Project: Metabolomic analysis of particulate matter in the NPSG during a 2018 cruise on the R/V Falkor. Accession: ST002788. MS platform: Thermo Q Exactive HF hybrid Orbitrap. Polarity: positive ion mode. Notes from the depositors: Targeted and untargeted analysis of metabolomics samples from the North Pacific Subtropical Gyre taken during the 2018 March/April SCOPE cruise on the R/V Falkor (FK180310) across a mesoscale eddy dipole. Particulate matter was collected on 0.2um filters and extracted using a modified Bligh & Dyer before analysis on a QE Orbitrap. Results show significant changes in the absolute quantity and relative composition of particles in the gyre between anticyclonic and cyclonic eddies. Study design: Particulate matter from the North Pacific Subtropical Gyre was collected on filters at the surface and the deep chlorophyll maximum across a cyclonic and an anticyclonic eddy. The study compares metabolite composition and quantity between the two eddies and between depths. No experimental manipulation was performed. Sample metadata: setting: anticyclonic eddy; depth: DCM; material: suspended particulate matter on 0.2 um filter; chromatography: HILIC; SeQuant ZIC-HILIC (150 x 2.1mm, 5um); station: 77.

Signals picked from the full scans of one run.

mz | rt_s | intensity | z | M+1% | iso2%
586.786 | 1273 | 1.2e5 | - | - | -
235.850 | 1273 | 1.2e5 | - | - | -
748.832 | 1274 | 1.9e5 | - | - | -
152.948 | 1274 | 1.1e5 | - | - | -
799.780 | 1275 | 1.3e5 | - | - | -
780.837 | 1276 | 1.2e5 | - | - | -
443.904 | 1276 | 1.9e5 | - | - | -
684.798 | 1276 | 1.5e5 | - | - | -
889.745 | 1276 | 1.4e5 | - | - | -
292.921 | 1276 | 9.8e4 | - | - | -
863.815 | 1277 | 2.0e5 | - | - | -
803.284 | 1277 | 1.6e5 | - | - | -
646.311 | 1277 | 1.4e5 | - | - | -
149.024 | 1277 | 1.1e5 | - | - | -
276.091 | 1277 | 8.7e4 | - | - | -
674.749 | 1278 | 1.8e5 | - | - | -
129.031 | 1278 | 1.5e5 | - | - | -
582.840 | 1278 | 1.4e5 | - | - | -
768.779 | 1279 | 1.6e5 | - | - | -
611.805 | 1279 | 1.1e5 | - | - | -
731.763 | 1280 | 2.1e5 | - | - | -
510.851 | 1280 | 2.0e5 | - | - | -
797.807 | 1280 | 1.6e5 | - | - | -
358.854 | 1280 | 1.2e5 | - | - | -
475.874 | 1281 | 1.6e5 | - | - | -
872.772 | 1282 | 1.8e5 | - | - | -
128.877 | 1282 | 1.7e5 | - | - | -
664.791 | 1282 | 1.6e5 | - | - | -
635.322 | 1282 | 1.5e5 | - | - | -
780.838 | 1282 | 1.4e5 | - | - | -
767.308 | 1282 | 1.1e5 | - | - | -
224.912 | 1283 | 2.2e5 | - | - | -
228.910 | 1283 | 1.9e5 | - | - | -
532.834 | 1283 | 1.9e5 | - | - | -
549.366 | 1283 | 1.9e5 | - | - | -
171.099 | 1283 | 1.7e5 | - | - | -
600.815 | 1283 | 1.7e5 | - | - | -
622.797 | 1283 | 1.5e5 | - | - | -
132.102 | 1283 | 1.3e5 | - | - | -
810.773 | 1283 | 1.2e5 | - | - | -
233.991 | 1283 | 1.0e5 | - | - | -
740.817 | 1283 | 1.5e5 | - | - | -
330.877 | 1284 | 2.0e5 | - | - | -
542.321 | 1284 | 1.7e5 | - | - | -
593.330 | 1284 | 1.6e5 | - | - | -
237.110 | 1284 | 1.4e5 | - | - | -
209.942 | 1284 | 1.1e5 | - | - | -
888.741 | 1285 | 1.6e5 | - | - | -
254.932 | 1285 | 1.6e5 | - | - | -
726.789 | 1285 | 1.4e5 | - | - | -
447.348 | 1285 | 1.3e5 | - | - | -
268.902 | 1286 | 2.1e5 | - | - | -
874.305 | 1286 | 2.0e5 | - | - | -
251.944 | 1286 | 2.0e5 | - | - | -
615.313 | 1286 | 1.5e5 | - | - | -
730.795 | 1286 | 1.2e5 | - | - | -
360.923 | 1286 | 1.1e5 | - | - | -
673.807 | 1287 | 2.1e5 | - | - | -
604.320 | 1287 | 1.8e5 | - | - | -
783.777 | 1287 | 1.4e5 | - | - | -
186.918 | 1287 | 1.0e5 | - | - | -
64.987 | 1288 | 1.8e5 | - | - | -
315.907 | 1289 | 1.9e5 | - | - | -
90.977 | 1290 | 2.2e5 | - | - | -
582.339 | 1290 | 2.2e5 | - | - | -
540.348 | 1290 | 2.0e5 | - | - | -
832.813 | 1290 | 1.9e5 | - | - | -
598.843 | 1290 | 1.8e5 | - | - | -
647.781 | 1290 | 1.6e5 | - | - | -
695.790 | 1290 | 1.3e5 | - | - | -
196.941 | 1290 | 1.3e5 | - | - | -
90.526 | 1290 | 9.9e4 | - | - | -
211.952 | 1291 | 1.8e5 | - | - | -
149.024 | 1291 | 1.6e5 | - | - | -
111.080 | 1291 | 1.7e5 | - | - | -
